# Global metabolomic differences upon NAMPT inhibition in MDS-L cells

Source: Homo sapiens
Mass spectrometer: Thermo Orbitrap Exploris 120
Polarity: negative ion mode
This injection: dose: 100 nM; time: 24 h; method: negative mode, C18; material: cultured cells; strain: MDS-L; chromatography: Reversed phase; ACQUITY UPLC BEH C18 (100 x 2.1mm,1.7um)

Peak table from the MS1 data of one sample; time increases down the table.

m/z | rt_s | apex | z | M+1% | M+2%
160.943 | 221 | 1.7e5 | - | - | -
218.858 | 221 | 7.8e4 | - | - | -
309.280 | 221 | 7.0e4 | - | - | -
759.509 | 221 | 4.3e4 | - | - | -
116.958 | 221 | 3.7e4 | - | - | -
287.994 | 221 | 3.3e4 | - | - | -
116.910 | 221 | 3.1e4 | - | - | -
148.050 | 221 | 3.1e4 | - | - | -
526.203 | 221 | 2.8e4 | - | - | -
421.148 | 221 | 7.4e4 | - | - | -
219.852 | 221 | 4.2e4 | - | - | -
116.905 | 221 | 7.4e4 | - | - | -
501.110 | 221 | 4.6e4 | - | - | -
314.805 | 221 | 3.7e4 | - | - | -
116.896 | 222 | 4.8e4 | - | - | -
116.894 | 222 | 4.6e4 | - | - | -
69.009 | 222 | 4.4e4 | - | - | -
171.030 | 222 | 4.3e4 | - | - | -
93.021 | 222 | 1.6e5 | - | - | -
175.887 | 222 | 4.4e4 | - | - | -
246.107 | 222 | 3.3e4 | - | - | -
215.859 | 222 | 7.5e4 | - | - | -
116.944 | 222 | 6.3e4 | - | - | -
438.686 | 222 | 4.4e4 | - | - | -
68.002 | 222 | 4.1e4 | - | - | -
112.955 | 223 | 1.1e5 | - | - | -
160.868 | 223 | 6.7e4 | - | - | -
344.886 | 223 | 4.2e4 | - | - | -
217.035 | 223 | 2.7e4 | - | - | -
366.217 | 223 | 5.1e4 | - | - | -
97.931 | 223 | 4.2e4 | - | - | -
162.866 | 223 | 4.0e4 | - | - | -
371.138 | 223 | 3.4e4 | - | - | -
218.852 | 223 | 2.7e5 | - | - | -
258.845 | 223 | 5.0e4 | - | - | -
135.945 | 223 | 4.3e4 | - | - | -
143.108 | 223 | 3.4e4 | - | - | -
301.093 | 223 | 2.6e4 | - | - | -
343.171 | 224 | 2.3e5 | - | - | -
237.098 | 224 | 6.9e4 | - | - | -
